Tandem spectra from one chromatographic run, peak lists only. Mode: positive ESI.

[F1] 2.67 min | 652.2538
# Big peaks
184.0708	469.1226	581.2549	590.1562	634.5021
# Mid-size peaks
354.1837	581.2247	592.1826	637.3086

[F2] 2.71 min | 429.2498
# Big peaks
295.1946	429.2542
# Mid-size peaks
309.2104	369.2357

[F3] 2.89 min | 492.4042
# Big peaks
102.1280	363.1678	419.2321	475.3003	492.4013
# Mid-size peaks
251.0479	307.1096	475.2711
# Small peaks
474.3917	475.3394

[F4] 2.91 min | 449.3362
# Big peaks
59.0630
# Small peaks
289.2595	366.1994	389.1936	389.2500	407.2545	413.3983	414.3017	431.3566	431.4096

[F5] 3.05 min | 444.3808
# Big peaks
324.2287	444.3802
# Mid-size peaks
59.0635	310.2147	323.2206	384.2535
# Small peaks
309.2100	315.1825	323.2340	427.3072

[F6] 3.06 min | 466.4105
# Big peaks
406.2336	449.3800	466.4109
# Mid-size peaks
239.1402
# Small peaks
89.0606	177.1098	323.2315	324.2224	403.3559	431.3429

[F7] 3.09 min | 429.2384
# Big peaks
429.2381
# Small peaks
163.1580	165.0915	309.2076	309.2509	328.2220	369.2939	383.3276	394.3710	412.3974

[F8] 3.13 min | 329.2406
# Big peaks
98.9848	329.2436
# Mid-size peaks
174.9909	252.9985
# Small peaks
80.9748	176.9909	250.9989	269.1960	312.1539	312.3407

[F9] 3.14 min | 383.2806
# Big peaks
323.2255
# Small peaks
341.2396

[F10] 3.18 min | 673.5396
# Big peaks
329.2418	673.5327
# Mid-size peaks
367.2846	613.5039
# Small peaks
389.2494	389.2691	631.5103

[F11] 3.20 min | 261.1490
# Big peaks
98.9748	99.9797	140.0023	160.0016	244.1194
# Mid-size peaks
140.9991	158.9974	159.0276	160.0474	219.1206

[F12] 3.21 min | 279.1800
# Big peaks
98.9759	149.0224	159.0335	201.0457
# Mid-size peaks
158.9958	205.0833	219.0900
# Small peaks
121.0282	167.0336	219.0542

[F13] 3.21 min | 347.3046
# Big peaks
254.0068	329.2952	330.0069
# Mid-size peaks
98.9836	252.0042
# Small peaks
57.0752	174.9841	174.9972	226.9990	269.9567

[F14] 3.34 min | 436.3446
# Big peaks
149.0215	391.2816	436.3462
# Mid-size peaks
167.0351
# Small peaks
127.1425	279.1536	376.2533	391.3049	418.3855	419.3235

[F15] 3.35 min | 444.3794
# Big peaks
185.1126	185.1254	315.1697	324.2347	427.3066	427.3950
# Mid-size peaks
59.0607	324.2107	426.3631	444.3780

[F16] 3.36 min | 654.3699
# Big peaks
637.3400
# Mid-size peaks
581.2753	654.3650
# Small peaks
353.1889	525.2141

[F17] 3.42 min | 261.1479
# Big peaks
98.9753	99.9798
# Mid-size peaks
140.0000	141.0067	141.0374	158.9981	160.0376	201.0082	201.0647	201.0928

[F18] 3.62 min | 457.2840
# Big peaks
323.2257	457.2835
# Mid-size peaks
397.2683
# Small peaks
322.2166	341.2368	397.2946	415.2796

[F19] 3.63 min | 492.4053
# Big peaks
102.1277	307.1077	363.1708	475.2952	492.4074
# Mid-size peaks
149.0206	251.0466	419.2401
# Small peaks
391.2747	419.2598

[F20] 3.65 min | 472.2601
# Big peaks
338.1999	472.2582
# Mid-size peaks
205.9975	341.3060	412.2386	454.2455
# Small peaks
145.9776	169.9751	336.1855	414.2831

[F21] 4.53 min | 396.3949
# Big peaks
59.0627	338.3421	396.3968
# Small peaks
57.0721	101.0587	212.2075	277.2305	303.3064	303.3207	379.2464

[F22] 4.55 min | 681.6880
# Big peaks
344.3492
# Mid-size peaks
621.3095	681.6848
# Small peaks
343.3569	509.1903	565.2415	621.4137

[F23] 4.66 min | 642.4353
# Big peaks
625.3253
# Mid-size peaks
385.2953	505.3552	625.4054	642.4359
# Small peaks
239.2404	512.1898	513.1874	513.2045	569.2678

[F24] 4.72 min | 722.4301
# Big peaks
621.3107	722.4279
# Mid-size peaks
102.1281
# Small peaks
509.1855	565.2495

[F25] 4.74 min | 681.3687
# Big peaks
509.1867	565.2500	621.3114
# Small peaks
223.0518	271.2061	279.1143	335.1780	453.1239	681.3751

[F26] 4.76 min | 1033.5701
# Big peaks
413.2658	643.2921	1033.5630

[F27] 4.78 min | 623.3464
# Big peaks
510.1907	511.1927	567.2541
# Mid-size peaks
223.0500	224.0545	280.1191	336.1794	454.1276	455.1278	566.2554

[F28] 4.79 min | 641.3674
# Big peaks
624.3192
# Mid-size peaks
512.1951	568.2595
# Small peaks
455.1312	456.1248	511.1935	567.2594

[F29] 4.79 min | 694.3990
# Big peaks
579.5339	694.4011
# Mid-size peaks
621.3210
# Small peaks
74.0985	184.0735	253.2533	509.1788	509.2027	677.5337	692.1716

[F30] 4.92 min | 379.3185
# Big peaks
214.9515	379.3181
# Small peaks
196.9452	214.9816	214.9975	258.9397	258.9672	260.9678	296.1650	318.9527

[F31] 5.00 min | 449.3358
# Big peaks
59.0627	449.3402
# Small peaks
127.0862	241.0567	345.0062	348.1844	350.3435	414.3080	431.3931	431.4551

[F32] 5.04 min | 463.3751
# Big peaks
446.1180	463.3738
# Mid-size peaks
342.0117	430.0831	430.1081
# Small peaks
147.0704	341.0210	403.3606	427.3849	445.3880

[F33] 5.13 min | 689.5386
# Big peaks
622.4770	681.5530	689.5457
# Mid-size peaks
498.4897	514.4560	638.4474
# Small peaks
184.0721	184.0809	622.5248	682.5656

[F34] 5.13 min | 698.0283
# Big peaks
514.4598	515.4636	638.4526	639.4548
# Mid-size peaks
698.0251
# Small peaks
86.0985	146.9807	695.3002

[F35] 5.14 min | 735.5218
# Big peaks
697.5285	705.5125	735.5276
# Mid-size peaks
514.4615	638.4507	676.4654	677.5590
# Small peaks
184.0717	444.2200	675.9582

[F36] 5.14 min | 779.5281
# Big peaks
697.5266	779.5347
# Mid-size peaks
514.4575	638.4526
# Small peaks
184.0735	776.4863

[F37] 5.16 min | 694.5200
# Big peaks
579.5344	694.5173
# Small peaks
280.2546	407.2691	448.7792	474.4700	492.4781	654.4049	654.4469	664.9904

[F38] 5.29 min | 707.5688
# Big peaks
707.5662
# Mid-size peaks
524.5027	648.4949
# Small peaks
280.2634	494.4893	500.4838	518.4871	677.9811	705.3023

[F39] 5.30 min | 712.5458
# Big peaks
701.5594	712.5411
# Mid-size peaks
184.0715	653.4696
# Small peaks
529.4827	540.4634	664.4596	683.0117	700.4722	710.3096

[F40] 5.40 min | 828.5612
# Big peaks
828.5502
# Mid-size peaks
184.0725	810.5990
# Small peaks
645.4763	683.4452	728.4384	769.4720	782.5290

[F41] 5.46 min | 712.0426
# Big peaks
528.4738	529.4771	652.4664	653.4691
# Mid-size peaks
712.0403
# Small peaks
146.9803	488.4944	710.2625

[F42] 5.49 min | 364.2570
# Big peaks
162.9462	364.2540
# Mid-size peaks
355.2466
# Small peaks
222.0188	250.2522	263.1312	264.2731	281.1570

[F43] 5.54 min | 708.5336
# Big peaks
708.5317
# Mid-size peaks
184.0689	488.4890	506.4983
# Small peaks
280.2681	649.5018	668.8742	691.4788

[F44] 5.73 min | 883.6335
# Big peaks
883.6268
# Mid-size peaks
823.5297
# Small peaks
100.1131	304.0139	604.5508	720.4062	725.5588	764.4367	823.4800	823.5760

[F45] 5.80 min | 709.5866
# Big peaks
709.5804
# Mid-size peaks
526.5178	650.5031
# Small peaks
86.0973	184.0795	496.5222	520.5068	648.4434	692.4565

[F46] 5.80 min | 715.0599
# Big peaks
184.0728	521.5078	666.4891	667.4778	703.5681	704.5799	715.0627
# Mid-size peaks
503.4964	542.4832	704.6023

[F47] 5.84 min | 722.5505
# Big peaks
722.5495
# Small peaks
184.0738	280.2671	462.8004	502.4958	503.4990	520.5084	652.4332	682.4535	693.0071

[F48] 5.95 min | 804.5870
# Big peaks
621.4870	745.4788
# Mid-size peaks
599.5009
# Small peaks
146.9820	184.0730	801.9908

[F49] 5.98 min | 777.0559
# Big peaks
184.0735	777.0515
# Mid-size peaks
725.5574
# Small peaks
185.0779	502.3228	568.5094	666.4803	666.5103	751.5698	775.0900

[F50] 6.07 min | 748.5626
# Big peaks
748.5627
# Mid-size peaks
184.0729
# Small peaks
125.0019	386.2790	387.2706	528.5218	546.5238	607.4642	607.5042	719.5177

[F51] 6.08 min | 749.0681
# Big peaks
719.5215	749.0679
# Small peaks
184.0747	528.5258	546.5115

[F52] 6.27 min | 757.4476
# Big peaks
184.0731
# Mid-size peaks
185.0763
# Small peaks
125.0004	184.9164	186.0775

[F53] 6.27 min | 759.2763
# Big peaks
184.0728	185.0751
# Mid-size peaks
757.1506
# Small peaks
86.0975	124.9998	184.9618	496.3385	497.3445

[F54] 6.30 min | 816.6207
# Big peaks
758.5688
# Mid-size peaks
184.0720	816.6140

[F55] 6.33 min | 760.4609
# Big peaks
184.0729	185.0757
# Mid-size peaks
186.0773	758.1519
# Small peaks
124.9993

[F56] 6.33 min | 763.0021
# Big peaks
184.0728	185.0771	186.0764
# Mid-size peaks
760.5688	760.6038	763.0043
# Small peaks
125.0048	187.0797	188.0821	621.4727

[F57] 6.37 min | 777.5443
# Big peaks
777.5466
# Mid-size peaks
478.3281	502.3272
# Small peaks
184.0715	479.3284	575.5020	605.5477	649.4236	664.2661	737.4432

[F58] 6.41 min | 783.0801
# Big peaks
184.0729
# Small peaks
124.9991	185.0757	758.5724	759.5704	780.5487	781.0721	781.5557

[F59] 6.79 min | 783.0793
# Big peaks
184.0732	724.4986
# Mid-size peaks
599.5035	600.5023	723.4941
# Small peaks
146.9815	185.0760	577.5147	578.5331	765.6247

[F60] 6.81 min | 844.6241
# Big peaks
786.6006	844.6199
# Mid-size peaks
184.0733	761.5885
# Small peaks
661.5035	760.5837	785.5406	832.5981	834.5919	834.6150

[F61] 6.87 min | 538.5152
# Big peaks
264.2683	520.5096
# Mid-size peaks
236.2372	538.5192
# Small peaks
252.2680	281.0515	282.2797	283.0499	502.4984	505.1098

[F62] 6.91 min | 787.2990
# Big peaks
184.0732	185.0754
# Mid-size peaks
785.0959
# Small peaks
86.0974	125.0000	524.3661	525.3735	604.5385

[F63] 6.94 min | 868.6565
# Big peaks
810.6042
# Mid-size peaks
184.0739	868.6483
# Small peaks
808.5693	836.6268

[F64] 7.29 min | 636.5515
# Big peaks
338.2792	601.5087	619.5192	636.5497
# Mid-size peaks
337.2740	339.2772
# Small peaks
309.3027	337.3063	340.2913	618.5219

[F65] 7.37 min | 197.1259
# Big peaks
113.0354	114.9541	155.0824	155.1013
# Mid-size peaks
72.9414	111.9824	113.0774	113.9526	141.0931	155.9799

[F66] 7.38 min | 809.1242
# Big peaks
184.0737	625.5267	626.5270	627.5432	748.5497	749.5710	750.5699	784.5876
# Mid-size peaks
625.5613	750.5151

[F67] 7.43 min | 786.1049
# Big peaks
184.0729
# Small peaks
124.9994	185.0783

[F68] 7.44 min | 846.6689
# Big peaks
788.6166
# Mid-size peaks
184.0732
# Small peaks
787.5587

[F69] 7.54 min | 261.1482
# Big peaks
98.9763	99.9821	141.0086	160.0352
# Mid-size peaks
141.0463	158.9950	159.9959	184.0650	192.1329	201.0637

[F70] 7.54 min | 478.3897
# Big peaks
88.1132	478.3938
# Small peaks
371.1046

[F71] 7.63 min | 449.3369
# Big peaks
419.3138
# Mid-size peaks
59.0646	162.9471	410.3055
# Small peaks
222.0207	389.7772	419.8137

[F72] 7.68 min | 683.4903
# Big peaks
553.3398	610.3921	666.4570	666.4762
# Mid-size peaks
498.2847	554.3434	609.3778	609.4434	665.4723	683.4892

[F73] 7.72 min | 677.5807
# Big peaks
579.5403	579.5714
# Mid-size peaks
59.0648
# Small peaks
253.2778

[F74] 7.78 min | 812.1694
# Big peaks
184.0731	787.6658	809.6558	810.6537	812.1590
# Mid-size peaks
628.5915	751.5780	752.5892	753.5823	788.6761

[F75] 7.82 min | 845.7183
# Big peaks
787.6696
# Mid-size peaks
184.0735	845.7183
# Small peaks
786.5458

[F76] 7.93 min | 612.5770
# Big peaks
313.2739	339.2895	577.5186
# Small peaks
595.5309

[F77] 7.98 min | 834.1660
# Big peaks
834.1631
# Small peaks
184.0724	519.3506	613.6278	630.6301	650.5861	651.5263	775.5279	804.6289	819.6746

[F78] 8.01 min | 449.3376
# Big peaks
59.0645	449.3337
# Mid-size peaks
419.3177	420.3210
# Small peaks
59.0746	311.0802	432.3454

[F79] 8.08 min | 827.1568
# Big peaks
184.0722	827.1606
# Mid-size peaks
767.6017
# Small peaks
601.5919	631.6407	642.5839	793.5623	797.6447	823.6712	824.6613

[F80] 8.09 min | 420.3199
# Big peaks
420.3196
# Mid-size peaks
162.9496	411.3082
# Small peaks
264.2694	297.0068	325.0479	367.3325	385.3411	385.3577	405.3242

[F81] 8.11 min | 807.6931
# Big peaks
807.6891
# Mid-size peaks
748.6213
# Small peaks
184.0734	618.6165	624.5089	624.5693	624.6292	805.1104

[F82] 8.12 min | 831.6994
# Big peaks
831.7039
# Mid-size peaks
184.0729	651.6490	669.6589
# Small peaks
640.5946	650.6507	668.6537	764.5945	823.6693	824.6692

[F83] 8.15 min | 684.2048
# Big peaks
684.2023
# Mid-size peaks
341.0213	355.0687	429.0902
# Small peaks
207.0276	221.0839	266.9996	281.0514	400.9881	489.0576

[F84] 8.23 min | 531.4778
# Big peaks
107.0519	149.0584	419.3523	475.4311	531.4710
# Mid-size peaks
163.1155	167.0677	448.3068	475.4118
# Small peaks
121.0649

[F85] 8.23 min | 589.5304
# Big peaks
589.5278
# Mid-size peaks
59.0611
# Small peaks
221.1085	221.1254	314.2446

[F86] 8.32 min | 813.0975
# Big peaks
264.2690	632.6347	794.6871
# Mid-size peaks
184.0730	614.6239	795.6902
# Small peaks
282.2794	615.6293	633.6373	650.6415

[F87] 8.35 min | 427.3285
# Big peaks
427.3279
# Mid-size peaks
162.9474	264.2654	418.3268
# Small peaks
184.0721	185.1176	222.0398	410.2885	410.3143	418.8236

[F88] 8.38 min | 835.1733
# Big peaks
835.1740
# Small peaks
614.6234	632.6307	633.6355	652.5996	776.5905	776.6228	805.6382	806.1352	832.5020

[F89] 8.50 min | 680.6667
# Big peaks
383.3174	663.4537	680.6630
# Mid-size peaks
381.2956	435.3468	463.3777	491.4116	547.4700	575.5003	607.3922

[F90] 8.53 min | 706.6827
# Big peaks
706.6782
# Mid-size peaks
409.3346	411.3496	463.3787	489.3787	491.4115	517.4351	519.4429	629.5394	630.6288

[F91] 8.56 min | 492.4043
# Big peaks
102.1273	363.1716	475.2996	492.4038
# Mid-size peaks
419.2379
# Small peaks
149.0238	149.0611	251.0486	307.1090	419.3531

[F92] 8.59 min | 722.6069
# Big peaks
282.2780	369.3499	722.6002
# Mid-size peaks
607.5659	705.5072
# Small peaks
161.1326	319.2227	404.3291	581.5479	687.5823

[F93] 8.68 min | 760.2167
# Big peaks
184.0722	760.2263
# Mid-size peaks
281.0514
# Small peaks
283.0458	326.9769	342.0199	429.0863	448.3359	504.0991	505.0950

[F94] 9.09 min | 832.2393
# Big peaks
832.2387
# Mid-size peaks
355.0695
# Small peaks
184.0729	221.0827	281.0527	341.0173	503.1210	577.1323	649.5121	773.5048

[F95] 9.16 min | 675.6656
# Big peaks
640.6293
# Mid-size peaks
360.3528	675.6672
# Small peaks
658.6393

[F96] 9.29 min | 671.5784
# Big peaks
369.3524	671.5834
# Mid-size peaks
636.6070
# Small peaks
135.1195	147.1179	149.1327	159.1184	161.1306	303.2523	367.3322

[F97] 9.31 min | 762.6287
# Big peaks
463.3746	465.3925	489.3911	491.4074	573.4866	575.5021	601.5161
# Mid-size peaks
467.4077	517.4240	545.4560

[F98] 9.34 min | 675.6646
# Big peaks
640.6299
# Mid-size peaks
360.3537	675.6683

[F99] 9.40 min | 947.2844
# Big peaks
947.2866
# Small peaks
59.0625	862.5855

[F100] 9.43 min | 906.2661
# Big peaks
906.2650
# Mid-size peaks
355.0714	429.0894
# Small peaks
221.0836	281.0551	341.0188	415.0382	503.1057	651.1362	889.2568

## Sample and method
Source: Homo sapiens
Study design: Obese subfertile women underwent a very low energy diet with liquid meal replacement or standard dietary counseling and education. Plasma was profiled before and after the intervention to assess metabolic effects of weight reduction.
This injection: material: plasma
Study: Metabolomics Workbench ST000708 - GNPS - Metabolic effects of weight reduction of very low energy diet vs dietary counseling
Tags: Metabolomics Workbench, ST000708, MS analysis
